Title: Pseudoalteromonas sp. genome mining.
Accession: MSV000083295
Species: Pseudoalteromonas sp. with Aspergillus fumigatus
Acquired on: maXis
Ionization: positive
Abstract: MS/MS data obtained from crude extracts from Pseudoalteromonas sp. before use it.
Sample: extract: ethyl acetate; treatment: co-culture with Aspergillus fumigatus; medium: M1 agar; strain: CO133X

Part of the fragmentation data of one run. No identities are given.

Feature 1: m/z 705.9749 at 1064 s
| m/z | rel. int. |
|---|---|
| 644.0124 | 100 |
| 645.0114 | 31 |
| 705.9772 | 22 |
| 622.0289 | 17 |
| 646.0136 | 11 |
| 212.1490 | 7 |
| 422.7935 | 6 |
| 427.2419 | 6 |
| 595.7067 | 6 |
| 544.2814 | 5 |
| 575.7144 | 5 |
| 372.8701 | 5 |
| 524.7842 | 5 |
| 685.9624 | 5 |
| 595.6655 | 5 |
| 454.9439 | 5 |
| 567.1215 | 5 |
| 217.0800 | 5 |
| 544.5078 | 5 |
| 643.9462 | 5 |
| 394.0153 | 5 |
| 666.5743 | 5 |
| 513.9683 | 4 |
| 526.7623 | 4 |
| 503.6751 | 4 |

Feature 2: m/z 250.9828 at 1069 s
| m/z | rel. int. |
|---|---|
| 194.9404 | 100 |
| 212.9494 | 64 |
| 204.9318 | 27 |
| 176.9291 | 22 |
| 195.9368 | 21 |
| 184.9561 | 17 |
| 185.9232 | 15 |
| 213.9490 | 13 |
| 158.9265 | 12 |
| 148.9356 | 11 |
| 211.9310 | 11 |
| 208.9169 | 10 |
| 214.9726 | 8 |
| 205.9375 | 8 |
| 168.9243 | 7 |
| 97.1013 | 7 |
| 178.9319 | 7 |
| 167.9172 | 7 |
| 249.1044 | 7 |
| 166.9444 | 7 |
| 163.9111 | 6 |
| 174.9367 | 5 |
| 177.9281 | 5 |
| 192.9434 | 5 |
| 196.9327 | 5 |
| 230.9990 | 5 |
| 185.8843 | 5 |
| 124.9742 | 5 |
| 212.8988 | 5 |
| 178.1166 | 5 |
| 132.9384 | 5 |
| 142.0759 | 5 |
| 133.0964 | 5 |
| 180.9230 | 5 |
| 191.0946 | 5 |
| 151.8995 | 5 |

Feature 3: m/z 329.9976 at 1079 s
| m/z | rel. int. |
|---|---|
| 240.9589 | 100 |
| 204.9393 | 54 |
| 222.9522 | 53 |
| 258.9720 | 51 |
| 296.9025 | 43 |
| 300.9264 | 35 |
| 260.9493 | 34 |
| 282.9200 | 34 |
| 242.9457 | 32 |
| 236.9313 | 32 |
| 224.9316 | 30 |
| 264.9106 | 26 |
| 314.9828 | 23 |
| 238.9173 | 15 |
| 243.9400 | 14 |
| 296.9727 | 13 |
| 298.9588 | 13 |
| 237.9324 | 13 |
| 298.9292 | 12 |
| 278.9573 | 12 |
| 301.9410 | 10 |
| 234.9274 | 10 |
| 241.9597 | 10 |
| 206.9226 | 10 |
| 225.9415 | 9 |
| 220.9595 | 9 |
| 268.8956 | 9 |
| 205.9372 | 9 |
| 232.9494 | 9 |
| 283.9003 | 8 |
| 223.9620 | 8 |
| 284.9274 | 8 |
| 230.8651 | 7 |
| 238.9686 | 7 |
| 297.8635 | 7 |
| 252.8749 | 7 |

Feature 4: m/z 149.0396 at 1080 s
| m/z | rel. int. |
|---|---|
| 133.0096 | 100 |
| 114.9986 | 27 |
| 120.9769 | 15 |
| 95.0619 | 11 |
| 130.0264 | 11 |
| 134.0096 | 10 |
| 103.9739 | 9 |
| 135.0054 | 9 |
| 102.9632 | 8 |
| 105.9813 | 7 |
| 116.0053 | 6 |
| 118.9986 | 6 |
| 132.9644 | 5 |
| 108.8951 | 5 |
| 133.0537 | 5 |

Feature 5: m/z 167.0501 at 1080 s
| m/z | rel. int. |
|---|---|
| 151.0220 | 100 |
| 133.0109 | 84 |
| 152.0211 | 15 |
| 149.0409 | 12 |
| 134.0109 | 9 |
| 153.0227 | 6 |
| 115.0059 | 5 |

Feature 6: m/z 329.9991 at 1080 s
| m/z | rel. int. |
|---|---|
| 240.9610 | 100 |
| 222.9538 | 41 |
| 258.9748 | 40 |
| 296.8985 | 39 |
| 300.9277 | 34 |
| 242.9481 | 29 |
| 204.9394 | 28 |
| 282.9201 | 26 |
| 224.9305 | 23 |
| 310.9495 | 22 |
| 260.9565 | 21 |
| 264.9051 | 19 |
| 241.9625 | 19 |
| 206.9236 | 19 |
| 296.9727 | 16 |
| 236.9338 | 15 |
| 280.9283 | 12 |
| 238.9077 | 12 |
| 298.9483 | 12 |
| 268.9076 | 12 |
| 238.9647 | 11 |
| 259.9774 | 11 |
| 234.9250 | 11 |
| 223.9525 | 11 |
| 301.9324 | 10 |
| 261.9601 | 10 |
| 286.9167 | 10 |
| 270.8868 | 9 |
| 297.9696 | 9 |
| 283.9151 | 8 |
| 262.9295 | 8 |
| 256.9768 | 7 |
| 287.9006 | 7 |
| 294.9912 | 7 |
| 262.9504 | 7 |
| 298.8780 | 6 |

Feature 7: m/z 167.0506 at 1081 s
| m/z | rel. int. |
|---|---|
| 133.0101 | 100 |
| 151.0220 | 79 |
| 149.0427 | 24 |
| 134.0079 | 17 |
| 114.9985 | 16 |
| 152.0244 | 15 |
| 117.0687 | 9 |
| 95.0536 | 8 |
| 150.9692 | 8 |
| 116.9290 | 7 |
| 153.0268 | 6 |
| 153.0032 | 6 |
| 158.9645 | 5 |
| 150.9130 | 5 |
| 114.9499 | 5 |
| 135.0151 | 5 |
| 151.8586 | 5 |

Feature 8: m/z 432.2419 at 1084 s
| m/z | rel. int. |
|---|---|
| 137.0689 | 100 |
| 432.2452 | 81 |
| 182.1244 | 56 |
| 387.1895 | 17 |
| 125.0689 | 15 |
| 389.1869 | 14 |
| 249.1624 | 13 |
| 221.1628 | 13 |
| 183.1311 | 10 |
| 388.1942 | 7 |
| 266.2180 | 7 |
| 334.2527 | 6 |
| 138.0521 | 6 |
| 138.0735 | 6 |
| 280.0761 | 6 |
| 180.0300 | 6 |
| 390.1867 | 5 |
| 390.1564 | 5 |
| 222.1610 | 5 |
| 225.9805 | 5 |
| 381.9829 | 5 |
| 243.0870 | 5 |
| 132.0051 | 5 |
| 252.9183 | 5 |
| 107.0863 | 5 |
| 146.9731 | 5 |
| 289.1356 | 5 |
| 312.2476 | 4 |
| 295.9866 | 4 |
| 300.9208 | 4 |
| 412.2128 | 4 |
| 173.0182 | 4 |
| 318.3141 | 4 |
| 320.0889 | 4 |
| 315.2567 | 4 |
| 374.8433 | 4 |

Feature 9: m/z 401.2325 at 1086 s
| m/z | rel. int. |
|---|---|
| 201.1218 | 100 |
| 102.0909 | 53 |
| 165.1011 | 35 |
| 183.1119 | 23 |
| 401.2364 | 19 |
| 100.0365 | 15 |
| 184.0968 | 14 |
| 154.0856 | 14 |
| 138.0898 | 9 |
| 133.9679 | 8 |
| 115.9578 | 8 |
| 137.1043 | 7 |
| 122.0983 | 6 |
| 301.1465 | 5 |
| 283.1223 | 4 |
| 112.0387 | 4 |
| 202.1166 | 4 |
| 211.1390 | 4 |
| 353.9621 | 4 |
| 393.9723 | 4 |
| 256.9586 | 4 |
| 140.0634 | 4 |
| 295.9720 | 4 |

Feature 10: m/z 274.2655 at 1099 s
| m/z | rel. int. |
|---|---|
| 256.2614 | 100 |
| 257.2642 | 35 |
| 106.0880 | 26 |
| 102.0875 | 15 |
| 108.0454 | 15 |
| 104.0703 | 12 |
| 231.2536 | 11 |
| 97.1014 | 11 |
| 230.2490 | 10 |
| 107.0864 | 10 |
| 144.0376 | 10 |
| 230.2294 | 10 |
| 176.8930 | 10 |
| 265.1907 | 10 |
| 179.9048 | 9 |
| 199.8507 | 8 |
| 197.1105 | 8 |
| 144.0835 | 7 |
| 272.1696 | 7 |
| 214.1598 | 7 |
| 165.0949 | 7 |
| 209.9020 | 7 |
| 143.0716 | 6 |
| 119.0815 | 6 |
| 244.0631 | 6 |
| 237.1176 | 6 |

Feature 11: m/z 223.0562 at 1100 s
| m/z | rel. int. |
|---|---|
| 207.0329 | 100 |
| 191.0004 | 30 |
| 209.0205 | 29 |
| 208.0340 | 20 |
| 165.0160 | 15 |
| 119.0882 | 15 |
| 192.1042 | 14 |
| 214.9341 | 13 |
| 206.9008 | 12 |
| 183.9750 | 12 |
| 178.9425 | 12 |
| 110.9489 | 11 |
| 152.0210 | 11 |
| 159.0813 | 11 |
| 221.0810 | 10 |
| 141.9306 | 10 |
| 177.9558 | 10 |
| 207.0932 | 9 |
| 164.9865 | 9 |
| 217.9633 | 9 |
| 210.9757 | 9 |
| 105.0747 | 9 |
| 155.9713 | 9 |

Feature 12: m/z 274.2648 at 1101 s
| m/z | rel. int. |
|---|---|
| 256.2582 | 100 |
| 106.0830 | 79 |
| 102.0924 | 66 |
| 272.1613 | 60 |
| 228.2318 | 27 |
| 254.2353 | 26 |
| 230.2284 | 25 |
| 184.9469 | 25 |
| 130.9263 | 25 |
| 257.2643 | 25 |
| 252.9635 | 24 |
| 105.0664 | 23 |
| 194.9422 | 23 |
| 234.8979 | 22 |
| 100.0820 | 22 |
| 160.0771 | 21 |
| 221.1162 | 21 |
| 143.0861 | 20 |
| 212.1445 | 20 |
| 150.9382 | 20 |
| 129.0611 | 20 |
| 135.1212 | 20 |
| 231.9081 | 20 |
| 259.1014 | 19 |
| 158.0539 | 19 |
| 146.0941 | 18 |
| 190.8737 | 18 |
| 215.1064 | 17 |
| 256.8907 | 17 |
| 215.0039 | 17 |
| 139.9919 | 16 |
| 157.1013 | 16 |

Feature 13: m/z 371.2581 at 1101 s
| m/z | rel. int. |
|---|---|
| 224.2364 | 100 |
| 225.2391 | 34 |
| 353.2671 | 17 |
| 148.0339 | 16 |
| 111.1019 | 14 |
| 110.0947 | 13 |
| 152.1425 | 11 |
| 105.0733 | 10 |
| 166.1577 | 8 |
| 227.1049 | 8 |
| 221.2116 | 8 |
| 97.1043 | 8 |
| 253.0550 | 7 |
| 149.9397 | 7 |
| 224.9929 | 7 |
| 113.0588 | 7 |
| 245.0354 | 7 |
| 180.1774 | 6 |
| 208.2129 | 6 |
| 99.0782 | 6 |
| 124.1120 | 6 |
| 160.9981 | 6 |
| 169.0641 | 6 |
| 238.8762 | 6 |
| 136.1090 | 6 |
| 265.0302 | 6 |
| 209.9423 | 6 |
| 137.0952 | 5 |
| 185.0378 | 5 |
| 229.0023 | 5 |
| 130.0933 | 5 |
| 223.2103 | 5 |
| 354.2668 | 5 |
| 138.0549 | 5 |
| 100.9678 | 5 |
| 212.8522 | 5 |

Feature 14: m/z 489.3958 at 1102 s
| m/z | rel. int. |
|---|---|
| 444.3445 | 100 |
| 445.3564 | 34 |
| 487.2694 | 10 |
| 446.3522 | 9 |
| 95.0891 | 8 |
| 444.2949 | 8 |
| 241.9872 | 7 |
| 150.1271 | 7 |
| 308.0997 | 7 |
| 328.8745 | 7 |
| 215.0423 | 7 |
| 139.0742 | 6 |
| 250.0186 | 6 |
| 426.3357 | 6 |
| 446.3018 | 6 |
| 200.0518 | 6 |
| 287.8612 | 6 |
| 175.0305 | 6 |
| 447.3643 | 6 |
| 180.9601 | 5 |
| 173.0977 | 5 |
| 296.0166 | 5 |
| 427.9794 | 5 |
| 293.0029 | 5 |
| 309.1754 | 5 |
| 176.9398 | 5 |
| 145.9945 | 5 |
| 319.0383 | 5 |
| 448.2059 | 5 |
| 442.3427 | 5 |
| 294.9896 | 5 |
| 444.4465 | 5 |
| 192.0242 | 5 |
| 249.1051 | 5 |
| 339.2491 | 5 |
| 444.9727 | 5 |

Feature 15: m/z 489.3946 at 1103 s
| m/z | rel. int. |
|---|---|
| 444.3464 | 100 |
| 445.3464 | 22 |
| 426.3370 | 7 |
| 446.3796 | 6 |
| 446.3482 | 5 |
| 276.0022 | 5 |
| 131.0033 | 5 |
| 348.2119 | 5 |

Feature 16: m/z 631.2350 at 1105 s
| m/z | rel. int. |
|---|---|
| 629.2513 | 100 |
| 628.2545 | 38 |
| 519.1309 | 25 |
| 318.9951 | 21 |
| 475.3562 | 19 |
| 501.1176 | 16 |
| 388.0025 | 15 |
| 291.0157 | 15 |
| 617.8127 | 15 |
| 502.1196 | 15 |
| 311.9070 | 14 |
| 381.1258 | 14 |
| 498.1249 | 14 |
| 499.1133 | 14 |
| 344.0183 | 14 |
| 350.2030 | 14 |
| 530.0978 | 13 |
| 343.9887 | 13 |
| 403.9275 | 13 |
| 460.0691 | 12 |
| 400.0761 | 12 |
| 518.1140 | 12 |
| 324.2505 | 12 |
| 225.8770 | 12 |
| 239.1254 | 12 |
| 332.0173 | 12 |
| 325.0524 | 11 |
| 353.2543 | 11 |
| 377.9073 | 11 |
| 285.1172 | 11 |
| 153.0356 | 11 |
| 430.0598 | 11 |
| 518.8189 | 11 |
| 506.0524 | 10 |
| 614.3175 | 10 |
| 140.0636 | 10 |

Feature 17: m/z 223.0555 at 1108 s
| m/z | rel. int. |
|---|---|
| 190.9977 | 100 |
| 209.0104 | 73 |
| 207.0307 | 39 |
| 155.9717 | 21 |
| 208.0347 | 17 |
| 198.9830 | 16 |
| 192.9950 | 15 |
| 210.0098 | 13 |
| 191.9944 | 13 |
| 144.0898 | 13 |
| 186.1351 | 12 |
| 164.0383 | 11 |
| 180.0932 | 10 |
| 122.9060 | 10 |
| 126.0835 | 10 |
| 154.9484 | 10 |
| 114.9857 | 10 |
| 126.9141 | 9 |
| 180.9813 | 9 |
| 196.9782 | 9 |
| 206.9367 | 9 |
| 182.9790 | 9 |
| 189.0217 | 9 |
| 207.1373 | 9 |
| 178.9564 | 9 |
| 153.9273 | 8 |
| 96.9386 | 8 |
| 169.0364 | 8 |
| 211.0091 | 8 |
| 168.0951 | 8 |
| 130.9459 | 7 |

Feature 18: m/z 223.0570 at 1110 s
| m/z | rel. int. |
|---|---|
| 207.0302 | 100 |
| 191.0012 | 29 |
| 208.0258 | 24 |
| 192.0049 | 19 |
| 209.0045 | 18 |
| 169.9516 | 17 |
| 210.0025 | 15 |
| 165.0162 | 14 |
| 205.0780 | 13 |
| 149.0284 | 12 |
| 114.9589 | 12 |
| 152.9985 | 12 |
| 161.1468 | 12 |
| 164.1257 | 11 |
| 169.0371 | 11 |
| 155.9665 | 11 |
| 106.0719 | 10 |
| 189.0242 | 10 |
| 211.0087 | 10 |
| 181.1037 | 10 |
| 207.1299 | 10 |
| 154.9545 | 9 |
| 137.9575 | 9 |
| 193.0016 | 9 |
| 221.0912 | 9 |
| 165.1221 | 9 |
| 221.0612 | 9 |
| 136.0881 | 8 |
| 192.0899 | 8 |
| 153.9686 | 8 |

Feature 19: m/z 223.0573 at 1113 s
| m/z | rel. int. |
|---|---|
| 207.0270 | 100 |
| 209.0065 | 48 |
| 190.9983 | 45 |
| 208.0263 | 22 |
| 155.9753 | 13 |
| 192.0006 | 11 |
| 96.9367 | 10 |
| 142.9529 | 9 |
| 160.1176 | 9 |
| 105.0682 | 9 |
| 210.0085 | 8 |
| 121.1053 | 8 |
| 196.1457 | 8 |
| 151.0746 | 8 |
| 164.9689 | 7 |
| 192.9895 | 7 |
| 140.9445 | 7 |
| 137.9702 | 6 |
| 152.0201 | 6 |
| 200.9580 | 6 |
| 196.9755 | 6 |
| 181.8819 | 6 |
| 194.9971 | 5 |
| 221.0070 | 5 |
| 169.0284 | 5 |
| 184.9534 | 5 |

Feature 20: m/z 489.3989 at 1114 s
| m/z | rel. int. |
|---|---|
| 444.3486 | 100 |
| 446.3485 | 29 |
| 445.3524 | 23 |
| 426.3400 | 10 |
| 453.2355 | 8 |
| 487.3958 | 8 |
| 371.2943 | 7 |
| 96.0878 | 7 |
| 382.4267 | 7 |
| 201.0227 | 7 |
| 108.0375 | 7 |
| 173.0690 | 6 |
| 276.0252 | 6 |
| 221.9756 | 6 |
| 281.1661 | 6 |
| 369.2852 | 6 |
| 427.3453 | 6 |
| 117.9601 | 6 |
| 283.2011 | 6 |
| 309.3359 | 6 |
| 199.0213 | 6 |
| 434.3419 | 6 |
| 360.0100 | 6 |
| 120.0789 | 6 |
| 361.0473 | 6 |
| 161.0373 | 5 |
| 281.0442 | 5 |
| 473.1298 | 5 |
| 183.0983 | 5 |
| 268.0802 | 5 |
| 335.0580 | 5 |
| 420.2512 | 5 |
| 159.0430 | 5 |
| 169.0805 | 5 |
| 277.0888 | 5 |
| 289.1654 | 5 |

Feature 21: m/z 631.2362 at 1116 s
| m/z | rel. int. |
|---|---|
| 629.2487 | 100 |
| 499.1116 | 13 |
| 628.2445 | 12 |
| 518.1208 | 11 |
| 517.1359 | 9 |
| 500.1189 | 9 |
| 176.0724 | 8 |
| 319.0089 | 8 |
| 532.2361 | 7 |
| 324.9534 | 7 |
| 168.1176 | 7 |
| 410.0753 | 7 |
| 181.1120 | 6 |
| 372.2432 | 6 |
| 140.9804 | 6 |
| 281.1563 | 6 |
| 501.1119 | 6 |
| 477.3783 | 6 |
| 417.0295 | 6 |
| 249.9519 | 6 |
| 268.1007 | 6 |
| 303.0722 | 6 |
| 308.8668 | 5 |
| 382.3663 | 5 |
| 483.1068 | 5 |
| 163.0417 | 5 |
| 348.0049 | 5 |
| 555.0829 | 5 |
| 337.0566 | 5 |
| 393.0616 | 5 |
| 230.9123 | 5 |
| 336.0613 | 5 |
| 360.0140 | 5 |
| 515.1155 | 5 |
| 258.0149 | 5 |
| 370.0129 | 5 |

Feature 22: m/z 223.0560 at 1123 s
| m/z | rel. int. |
|---|---|
| 207.0311 | 100 |
| 190.9985 | 64 |
| 209.0124 | 48 |
| 208.0260 | 21 |
| 192.0004 | 17 |
| 196.9776 | 10 |
| 210.0089 | 9 |
| 169.0459 | 8 |
| 179.0083 | 8 |
| 164.9843 | 8 |
| 155.9776 | 7 |
| 152.1094 | 7 |
| 189.0189 | 6 |
| 105.0224 | 6 |
| 95.0857 | 6 |
| 153.9824 | 6 |
| 176.9845 | 6 |
| 151.0293 | 5 |
| 215.9778 | 5 |
| 189.0475 | 5 |
| 211.0141 | 5 |
| 153.9621 | 5 |
| 154.1198 | 5 |
| 164.9635 | 5 |
| 150.0464 | 4 |

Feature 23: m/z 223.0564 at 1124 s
| m/z | rel. int. |
|---|---|
| 207.0288 | 100 |
| 209.0104 | 61 |
| 190.9985 | 55 |
| 208.0317 | 25 |
| 210.0096 | 16 |
| 155.9760 | 9 |
| 192.0044 | 9 |
| 169.0327 | 8 |
| 192.9895 | 7 |
| 189.0156 | 5 |
| 108.0700 | 5 |
| 221.1402 | 5 |
| 194.9936 | 5 |
| 174.0999 | 5 |
| 108.9548 | 4 |
| 140.9478 | 4 |
| 147.9814 | 4 |
| 197.2502 | 4 |

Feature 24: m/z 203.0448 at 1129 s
| m/z | rel. int. |
|---|---|
| 185.0368 | 100 |
| 186.0488 | 77 |
| 187.0439 | 23 |
| 203.0486 | 16 |
| 124.9998 | 7 |
| 133.9727 | 6 |
| 102.0895 | 6 |
| 159.1510 | 6 |
| 130.9460 | 5 |
| 185.0825 | 5 |
| 130.9188 | 5 |
| 154.0777 | 5 |
| 116.9719 | 5 |
| 96.9354 | 5 |
| 109.0064 | 5 |
| 112.0747 | 5 |
| 142.0805 | 5 |
| 160.9483 | 4 |
| 185.1321 | 4 |

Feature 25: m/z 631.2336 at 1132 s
| m/z | rel. int. |
|---|---|
| 629.2505 | 100 |
| 628.2509 | 43 |
| 501.1168 | 25 |
| 518.1194 | 19 |
| 516.1224 | 14 |
| 499.1232 | 14 |
| 229.0464 | 9 |
| 314.9895 | 8 |
| 246.1705 | 8 |
| 517.1000 | 8 |
| 519.1249 | 7 |
| 270.9772 | 7 |
| 549.7743 | 7 |
| 100.0766 | 7 |
| 483.1093 | 7 |
| 183.0573 | 6 |
| 345.0178 | 6 |
| 253.2496 | 6 |
| 367.1980 | 6 |
| 372.0684 | 6 |
| 288.9583 | 6 |
| 449.1298 | 6 |
| 417.0375 | 6 |
| 271.9858 | 6 |
| 303.0569 | 6 |
| 345.1580 | 6 |
| 555.3591 | 5 |
| 498.1187 | 5 |
| 117.0888 | 5 |
| 217.1944 | 5 |
| 298.2108 | 5 |
| 400.0778 | 5 |
| 439.0780 | 5 |
| 288.9940 | 5 |
| 348.2243 | 5 |
| 137.0440 | 5 |

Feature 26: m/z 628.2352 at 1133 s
| m/z | rel. int. |
|---|---|
| 516.1140 | 100 |
| 317.0082 | 61 |
| 353.2610 | 58 |
| 518.1245 | 42 |
| 351.2110 | 42 |
| 427.0814 | 41 |
| 514.1239 | 39 |
| 624.0396 | 38 |
| 475.3847 | 37 |
| 339.2378 | 36 |
| 136.0565 | 36 |
| 117.0884 | 33 |
| 517.1683 | 32 |
| 425.3453 | 31 |
| 512.2305 | 31 |
| 515.1066 | 31 |
| 406.2933 | 30 |
| 511.2163 | 29 |
| 383.0793 | 29 |
| 353.0263 | 29 |
| 444.2565 | 28 |
| 474.4127 | 28 |
| 119.9670 | 27 |
| 299.0630 | 27 |
| 213.0378 | 27 |
| 390.0433 | 27 |
| 497.1117 | 27 |
| 625.0256 | 27 |
| 308.1335 | 27 |
| 347.3568 | 27 |
| 442.3859 | 27 |
| 520.7437 | 27 |
| 528.0246 | 27 |
| 297.9861 | 26 |
| 453.0819 | 26 |
| 274.0020 | 26 |

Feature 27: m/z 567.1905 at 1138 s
| m/z | rel. int. |
|---|---|
| 477.1990 | 100 |
| 475.1976 | 73 |
| 478.2098 | 66 |
| 282.2760 | 63 |
| 311.3104 | 54 |
| 449.2680 | 50 |
| 325.2248 | 49 |
| 310.3080 | 40 |
| 303.0728 | 38 |
| 167.0806 | 36 |
| 339.2152 | 36 |
| 123.1146 | 35 |
| 297.0443 | 35 |
| 365.2665 | 35 |
| 297.6832 | 35 |
| 215.0659 | 33 |
| 125.0535 | 32 |
| 395.2408 | 31 |
| 565.3273 | 31 |
| 565.3670 | 31 |
| 289.1826 | 30 |
| 299.3071 | 30 |
| 307.1867 | 29 |
| 353.2266 | 28 |
| 221.1511 | 28 |
| 226.8531 | 28 |
| 564.4359 | 27 |
| 281.1389 | 27 |
| 299.1846 | 27 |
| 387.2256 | 27 |
| 378.2150 | 26 |
| 403.0521 | 26 |
| 565.4085 | 26 |
| 521.2256 | 26 |
| 328.3403 | 25 |
| 339.6744 | 25 |

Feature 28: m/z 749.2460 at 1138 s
| m/z | rel. int. |
|---|---|
| 659.2626 | 100 |
| 631.2482 | 43 |
| 660.2626 | 39 |
| 635.0507 | 25 |
| 541.2958 | 24 |
| 464.2424 | 24 |
| 186.1195 | 22 |
| 317.1992 | 22 |
| 560.5644 | 22 |
| 575.3657 | 22 |
| 123.0936 | 21 |
| 494.3283 | 20 |
| 321.2366 | 20 |
| 667.5929 | 20 |
| 671.0107 | 20 |
| 351.1427 | 19 |
| 391.2108 | 19 |
| 124.0826 | 19 |
| 275.1890 | 19 |
| 395.2591 | 19 |
| 669.2230 | 19 |
| 126.0583 | 18 |
| 221.1443 | 18 |
| 359.2943 | 18 |
| 497.2497 | 18 |
| 704.2522 | 18 |
| 443.3082 | 17 |
| 645.8719 | 17 |
| 273.1433 | 17 |
| 255.1129 | 17 |
| 405.2042 | 16 |
| 593.9585 | 16 |
| 177.1082 | 16 |
| 399.1828 | 16 |
| 292.9911 | 16 |
| 394.2097 | 16 |

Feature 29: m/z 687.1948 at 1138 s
| m/z | rel. int. |
|---|---|
| 631.2502 | 100 |
| 629.2521 | 70 |
| 630.2505 | 37 |
| 627.2371 | 31 |
| 632.2574 | 21 |
| 628.2491 | 17 |
| 353.2610 | 17 |
| 633.2466 | 14 |
| 687.2029 | 12 |
| 339.2406 | 12 |
| 635.2643 | 9 |
| 685.3063 | 9 |
| 636.2404 | 9 |
| 335.1823 | 8 |
| 367.2732 | 8 |
| 260.2015 | 8 |
| 603.1905 | 7 |
| 685.1171 | 7 |
| 593.1240 | 7 |
| 173.1250 | 7 |
| 588.0423 | 7 |
| 641.9141 | 7 |
| 503.3130 | 7 |
| 175.0808 | 7 |
| 244.0376 | 7 |
| 295.2288 | 7 |
| 372.2470 | 7 |
| 573.2474 | 6 |
| 644.0444 | 6 |
| 683.8041 | 6 |
| 112.0783 | 6 |
| 309.2053 | 6 |
| 409.2146 | 6 |
| 512.1548 | 6 |
| 229.0777 | 6 |
| 362.2167 | 6 |

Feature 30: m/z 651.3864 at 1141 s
| m/z | rel. int. |
|---|---|
| 615.4233 | 100 |
| 651.3956 | 73 |
| 616.4202 | 31 |
| 617.4149 | 13 |
| 337.2268 | 11 |
| 451.3455 | 10 |
| 165.1266 | 8 |
| 395.3638 | 7 |
| 117.0917 | 6 |
| 238.0964 | 6 |
| 101.0558 | 6 |
| 648.5436 | 5 |
| 203.0765 | 5 |
| 631.0577 | 5 |
| 396.3690 | 5 |
| 332.1776 | 5 |
| 239.1510 | 5 |
| 159.1136 | 5 |
| 397.3674 | 5 |
| 571.3314 | 5 |
| 414.4012 | 5 |
| 649.7446 | 4 |
| 123.0790 | 4 |
| 136.1147 | 4 |
| 205.0832 | 4 |
| 123.1145 | 4 |
| 265.1803 | 4 |
| 353.2614 | 4 |
| 376.2017 | 4 |
| 623.3835 | 4 |
| 647.3497 | 4 |
| 135.0992 | 4 |
| 640.1293 | 4 |
| 298.2723 | 4 |
| 360.9140 | 4 |
| 174.9691 | 4 |

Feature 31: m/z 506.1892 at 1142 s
| m/z | rel. int. |
|---|---|
| 339.2422 | 100 |
| 340.2460 | 41 |
| 213.1027 | 40 |
| 468.2677 | 34 |
| 202.0863 | 28 |
| 486.2740 | 24 |
| 241.0967 | 21 |
| 440.2731 | 18 |
| 156.0776 | 17 |
| 214.1052 | 17 |
| 136.1065 | 15 |
| 238.1049 | 14 |
| 148.0403 | 13 |
| 337.2206 | 12 |
| 246.1867 | 10 |
| 285.1043 | 10 |
| 203.0858 | 10 |
| 226.1013 | 9 |
| 184.0761 | 9 |
| 103.1250 | 9 |
| 341.1635 | 9 |
| 137.0749 | 9 |
| 463.2732 | 9 |
| 469.2643 | 9 |
| 267.1119 | 8 |
| 461.2632 | 8 |
| 135.0793 | 8 |
| 264.1926 | 8 |
| 115.0732 | 7 |
| 356.1415 | 7 |
| 239.1097 | 7 |
| 174.0511 | 7 |
| 463.2353 | 7 |
| 324.2454 | 7 |
| 329.1653 | 7 |
| 251.1206 | 7 |

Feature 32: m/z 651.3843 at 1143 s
| m/z | rel. int. |
|---|---|
| 615.4230 | 100 |
| 616.4268 | 28 |
| 617.4276 | 8 |
| 335.2185 | 6 |
| 648.4191 | 5 |
| 396.3616 | 4 |
| 413.3751 | 4 |
| 395.3677 | 4 |
| 451.3623 | 4 |
| 321.2368 | 4 |

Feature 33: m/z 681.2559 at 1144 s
| m/z | rel. int. |
|---|---|
| 591.2786 | 100 |
| 629.2501 | 85 |
| 627.2430 | 62 |
| 630.2446 | 49 |
| 631.2513 | 46 |
| 592.2850 | 46 |
| 628.2453 | 42 |
| 635.2609 | 37 |
| 229.0463 | 24 |
| 295.1996 | 22 |
| 546.2720 | 21 |
| 664.4769 | 19 |
| 174.1326 | 16 |
| 344.8594 | 16 |
| 331.0813 | 16 |
| 316.9997 | 15 |
| 221.1344 | 14 |
| 219.0633 | 14 |
| 333.2025 | 14 |
| 350.0404 | 14 |
| 221.2066 | 14 |
| 277.2081 | 14 |
| 447.3005 | 14 |
| 117.0954 | 14 |
| 215.1561 | 14 |
| 678.4194 | 13 |
| 314.1883 | 13 |
| 223.0633 | 13 |
| 281.1461 | 13 |
| 287.1447 | 13 |
| 146.0925 | 12 |
| 419.3484 | 12 |
| 210.2245 | 12 |
| 628.2993 | 12 |
| 125.0552 | 12 |
| 304.2589 | 12 |

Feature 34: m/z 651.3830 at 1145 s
| m/z | rel. int. |
|---|---|
| 615.4213 | 100 |
| 616.4277 | 30 |

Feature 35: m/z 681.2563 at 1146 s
| m/z | rel. int. |
|---|---|
| 627.2572 | 100 |
| 591.2734 | 64 |
| 629.2595 | 47 |
| 592.2688 | 44 |
| 631.2665 | 32 |
| 630.2668 | 31 |
| 102.0683 | 30 |
| 635.2756 | 29 |
| 131.0876 | 23 |
| 221.1378 | 22 |
| 546.2867 | 22 |
| 177.1079 | 22 |
| 679.4543 | 21 |
| 628.2622 | 21 |
| 168.1084 | 18 |
| 520.2205 | 18 |
| 353.2601 | 18 |
| 519.3278 | 15 |
| 286.1125 | 14 |
| 215.1509 | 14 |
| 293.2039 | 14 |
| 625.2617 | 13 |
| 189.1551 | 13 |
| 206.0611 | 13 |
| 447.2962 | 13 |
| 341.0267 | 13 |
| 525.9506 | 13 |
| 545.4023 | 13 |
| 127.0667 | 13 |
| 240.0976 | 13 |
| 465.3335 | 12 |
| 590.2909 | 12 |
| 257.1340 | 12 |
| 365.2704 | 12 |
| 103.0744 | 12 |
| 202.1076 | 12 |

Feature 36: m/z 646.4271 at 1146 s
| m/z | rel. int. |
|---|---|
| 395.3660 | 100 |
| 413.3762 | 76 |
| 396.3714 | 42 |
| 283.2385 | 23 |
| 159.1154 | 23 |
| 414.3839 | 20 |
| 261.2534 | 19 |
| 297.2555 | 19 |
| 431.3418 | 19 |
| 241.1913 | 17 |
| 133.1013 | 14 |
| 139.1504 | 14 |
| 319.2191 | 14 |
| 301.2511 | 12 |
| 199.1449 | 12 |
| 147.1200 | 11 |
| 177.1271 | 11 |
| 275.2702 | 11 |
| 187.1498 | 10 |
| 353.2499 | 10 |
| 173.1328 | 10 |
| 145.1003 | 10 |
| 161.1360 | 9 |
| 201.1686 | 9 |
| 263.1571 | 8 |
| 149.0046 | 8 |
| 121.0979 | 8 |
| 153.1617 | 8 |
| 223.1241 | 8 |
| 269.2267 | 8 |
| 273.2469 | 7 |
| 333.1949 | 7 |
| 211.1098 | 7 |
| 284.2487 | 7 |
| 315.2681 | 7 |
| 593.3337 | 7 |

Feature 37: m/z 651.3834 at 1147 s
| m/z | rel. int. |
|---|---|
| 615.4218 | 100 |
| 616.4246 | 37 |
| 617.4380 | 8 |
| 395.3660 | 6 |
| 396.3685 | 6 |
| 203.0486 | 5 |
| 414.3681 | 5 |

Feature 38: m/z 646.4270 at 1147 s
| m/z | rel. int. |
|---|---|
| 395.3676 | 100 |
| 413.3755 | 49 |
| 431.3429 | 30 |
| 173.1325 | 25 |
| 396.3903 | 21 |
| 145.1016 | 19 |
| 298.2636 | 15 |
| 283.2448 | 14 |
| 201.1592 | 13 |
| 147.1154 | 12 |
| 177.1309 | 12 |
| 158.9765 | 12 |
| 269.2286 | 12 |
| 395.2623 | 11 |
| 414.3805 | 11 |
| 159.1146 | 11 |
| 301.2434 | 10 |
| 615.4434 | 10 |
| 297.2511 | 10 |
| 256.2110 | 10 |
| 449.3562 | 10 |
| 205.1551 | 9 |
| 213.1508 | 9 |
| 255.2098 | 9 |
| 187.1463 | 9 |
| 433.3432 | 9 |
| 245.1836 | 8 |
| 175.1465 | 8 |
| 203.1786 | 8 |
| 179.1736 | 8 |
| 262.2580 | 8 |
| 450.3720 | 8 |
| 377.0707 | 8 |
| 320.2183 | 7 |
| 275.2763 | 7 |
| 205.0875 | 7 |

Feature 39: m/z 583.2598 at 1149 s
| m/z | rel. int. |
|---|---|
| 537.2730 | 100 |
| 281.1276 | 76 |
| 224.2357 | 73 |
| 97.0300 | 65 |
| 524.2434 | 61 |
| 315.1888 | 49 |
| 529.0664 | 45 |
| 280.1152 | 45 |
| 337.0309 | 45 |
| 144.0762 | 44 |
| 353.2713 | 43 |
| 558.0121 | 42 |
| 309.2655 | 40 |
| 309.2910 | 40 |
| 138.0938 | 39 |
| 145.0946 | 39 |
| 411.2058 | 39 |
| 430.3306 | 39 |
| 498.4933 | 39 |
| 147.1190 | 38 |
| 381.2170 | 38 |
| 419.1521 | 38 |
| 203.0483 | 38 |
| 365.2592 | 38 |
| 221.1462 | 38 |
| 241.1092 | 37 |
| 249.1046 | 37 |
| 401.1012 | 37 |
| 545.2932 | 37 |
| 183.1147 | 37 |
| 274.1580 | 37 |
| 289.1245 | 37 |
| 335.2457 | 37 |
| 521.2184 | 37 |
| 185.1105 | 36 |
| 267.1174 | 36 |

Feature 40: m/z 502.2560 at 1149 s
| m/z | rel. int. |
|---|---|
| 356.1367 | 100 |
| 337.2256 | 59 |
| 466.2508 | 33 |
| 373.1852 | 22 |
| 328.1382 | 20 |
| 357.1523 | 19 |
| 338.2234 | 17 |
| 303.1064 | 16 |
| 202.0891 | 13 |
| 189.1184 | 10 |
| 289.0946 | 9 |
| 467.2414 | 9 |
| 223.0840 | 9 |
| 353.2596 | 9 |
| 467.2782 | 9 |
| 485.3186 | 8 |
| 263.1130 | 8 |
| 225.1355 | 8 |
| 456.2087 | 8 |
| 186.0862 | 7 |
| 312.1136 | 7 |
| 313.1047 | 7 |
| 284.1144 | 7 |
| 374.1907 | 7 |
| 225.0980 | 7 |
| 134.0903 | 7 |
| 174.0552 | 7 |
| 250.1071 | 7 |
| 208.0825 | 6 |
| 255.1168 | 6 |
| 230.1535 | 6 |
| 461.2752 | 6 |
| 242.2892 | 6 |
| 240.1261 | 6 |
| 251.1108 | 6 |
| 161.1367 | 6 |
